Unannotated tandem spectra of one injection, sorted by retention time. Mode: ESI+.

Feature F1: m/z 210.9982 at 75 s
Abundant (> 30 %): 210.998
Less abundant (10–30 %): 139.013, 179.034
Low abundance (≤ 10 %): 86.097, 162.862, 177.027

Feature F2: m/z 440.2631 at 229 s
Abundant (> 30 %): 353.194, 440.262
Less abundant (10–30 %): 337.199, 381.189
Low abundance (≤ 10 %): 161.020, 293.163

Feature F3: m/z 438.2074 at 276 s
Abundant (> 30 %): 438.207, 374.209
Less abundant (10–30 %): 352.227
Low abundance (≤ 10 %): 195.066, 423.186, 420.181, 335.127, 205.795

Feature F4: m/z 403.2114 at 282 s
Abundant (> 30 %): 403.208, 371.183
Less abundant (10–30 %): 339.158, 353.172, 119.049, 385.162
Low abundance (≤ 10 %): 267.096, 343.224, 146.875, 79.088

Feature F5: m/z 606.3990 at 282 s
Abundant (> 30 %): 519.330, 606.398
Less abundant (10–30 %): 547.326, 503.335, 529.315
Low abundance (≤ 10 %): 501.317, 371.130, 104.107, 298.097, 242.257, 391.087, 192.001, 495.981, 134.856

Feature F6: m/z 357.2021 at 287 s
Abundant (> 30 %): 357.201
Less abundant (10–30 %): 90.977, 220.935, 339.194
Low abundance (≤ 10 %): 204.099, 288.923, 203.095, 330.974, 151.819, 267.171, 213.112

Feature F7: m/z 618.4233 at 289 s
Abundant (> 30 %): 236.150, 476.325, 474.306, 475.316
Less abundant (10–30 %): 618.419, 290.161, 456.295, 458.311, 117.079
Low abundance (≤ 10 %): 144.101, 272.148, 244.827, 115.928

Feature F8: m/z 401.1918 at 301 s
Abundant (> 30 %): 401.190, 369.168
Less abundant (10–30 %): 341.209, 383.182
Low abundance (≤ 10 %): 138.130

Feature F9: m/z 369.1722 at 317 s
Abundant (> 30 %): 369.167, 333.204
Less abundant (10–30 %): 221.115
Low abundance (≤ 10 %): 117.013, 90.977

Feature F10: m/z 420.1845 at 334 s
Abundant (> 30 %): 402.174, 374.179
Less abundant (10–30 %): 334.111, 267.056, 239.061
Low abundance (≤ 10 %): 346.111, 238.053, 318.116, 306.115, 292.064, 332.095, 316.100, 240.068, 292.100

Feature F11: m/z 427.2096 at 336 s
Abundant (> 30 %): 367.187, 386.202
Less abundant (10–30 %): 354.177
Low abundance (≤ 10 %): 273.136, 335.163, 274.141, 309.184, 217.073, 225.739, 166.822, 267.063, 147.019, 148.972, 203.257

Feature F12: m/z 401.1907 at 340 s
Abundant (> 30 %): 401.191, 369.167
Less abundant (10–30 %): 383.183, 337.236
Low abundance (≤ 10 %): 351.157, 383.141, 341.211, 288.728

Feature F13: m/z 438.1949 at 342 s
Abundant (> 30 %): 438.195
Less abundant (10–30 %): 420.183, 138.022, 204.033, 230.048, 229.159, 192.033
Low abundance (≤ 10 %): 246.044, 164.037, 402.175, 218.049, 109.101, 220.028, 105.071

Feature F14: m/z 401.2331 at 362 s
Abundant (> 30 %): 401.231, 383.220
Less abundant (10–30 %): 341.209, 313.179
Low abundance (≤ 10 %): 369.200, 182.118, 328.363

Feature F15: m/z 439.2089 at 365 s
Abundant (> 30 %): 439.209, 379.189, 319.167
Less abundant (10–30 %): 361.175, 339.191
Low abundance (≤ 10 %): 223.786, 90.977, 183.073, 338.177, 304.830, 178.054

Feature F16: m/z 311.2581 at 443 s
Abundant (> 30 %): 311.257
Less abundant (10–30 %): 95.086, 83.086, 81.070, 135.117, 97.102, 121.102, 93.071
Low abundance (≤ 10 %): 237.223, 109.102, 123.117, 107.086, 309.710, 79.055

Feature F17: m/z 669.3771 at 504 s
Abundant (> 30 %): 323.162, 637.350
Low abundance (≤ 10 %): 337.177, 560.605, 238.897, 647.189, 586.804, 332.873, 468.974, 77.909

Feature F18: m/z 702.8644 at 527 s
Abundant (> 30 %): 226.952, 158.964, 90.977
Less abundant (10–30 %): 362.927
Low abundance (≤ 10 %): 430.913, 294.940, 309.792, 309.762, 246.949, 645.567, 179.901, 190.827, 222.951

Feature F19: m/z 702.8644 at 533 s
Abundant (> 30 %): 226.952, 158.964, 90.977
Less abundant (10–30 %): 362.927
Low abundance (≤ 10 %): 430.914, 294.941, 309.764, 547.686, 106.955, 169.887

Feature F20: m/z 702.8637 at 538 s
Abundant (> 30 %): 226.952, 158.964, 90.977
Less abundant (10–30 %): 362.926
Low abundance (≤ 10 %): 430.915, 294.939, 452.736, 107.035, 149.968

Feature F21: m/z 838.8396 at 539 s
Abundant (> 30 %): 226.952, 158.964, 90.977
Less abundant (10–30 %): 362.927, 430.914
Low abundance (≤ 10 %): 226.929, 294.939, 383.303, 568.554, 253.114, 91.061, 139.824

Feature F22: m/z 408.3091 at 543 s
Abundant (> 30 %): 250.178, 81.019, 94.027
Less abundant (10–30 %): 266.174, 178.120, 206.152, 221.175, 164.106, 150.090, 136.073
Low abundance (≤ 10 %): 248.163, 122.058, 192.137, 95.034

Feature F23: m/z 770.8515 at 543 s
Abundant (> 30 %): 226.952, 158.964, 90.977
Less abundant (10–30 %): 362.926
Low abundance (≤ 10 %): 430.915, 309.776, 519.681, 294.940, 200.831, 513.388

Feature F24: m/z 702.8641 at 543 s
Abundant (> 30 %): 226.952, 158.964, 90.977
Less abundant (10–30 %): 362.927
Low abundance (≤ 10 %): 294.940, 430.914, 82.106, 268.753, 357.804, 113.975

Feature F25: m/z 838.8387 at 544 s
Abundant (> 30 %): 226.952, 158.964, 90.977
Less abundant (10–30 %): 362.926, 430.914
Low abundance (≤ 10 %): 294.939, 716.686, 194.801

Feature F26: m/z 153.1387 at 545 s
Abundant (> 30 %): 153.139
Less abundant (10–30 %): 89.003
Low abundance (≤ 10 %): 117.960, 98.008, 101.012, 112.018, 135.970, 79.997, 100.014, 140.976, 88.005, 118.968, 125.107, 92.006

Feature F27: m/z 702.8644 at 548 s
Abundant (> 30 %): 226.952, 158.964, 90.977
Less abundant (10–30 %): 362.927
Low abundance (≤ 10 %): 430.914, 294.937, 282.879, 472.014

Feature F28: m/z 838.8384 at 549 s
Abundant (> 30 %): 226.952, 158.964, 90.977
Less abundant (10–30 %): 362.927, 430.914
Low abundance (≤ 10 %): 294.939, 632.820, 775.499, 832.543, 221.081, 182.097, 145.809

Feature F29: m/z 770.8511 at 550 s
Abundant (> 30 %): 226.952, 158.964, 90.977
Less abundant (10–30 %): 362.926, 430.915
Low abundance (≤ 10 %): 294.938, 738.228, 268.743, 700.507, 241.134, 184.086

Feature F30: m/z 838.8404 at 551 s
Abundant (> 30 %): 226.952, 158.964, 90.977
Less abundant (10–30 %): 362.927, 430.916
Low abundance (≤ 10 %): 294.941, 498.903, 329.665

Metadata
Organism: Stachytarpheta cayennensis
Mass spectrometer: Q Exactive
Sample: extract: methanol-water (4:1); material: plant; method: C18 reverse phase, positive mode, Q Exactive; latitude and longitude as deposited: 21.64 N, 158.07 W
Data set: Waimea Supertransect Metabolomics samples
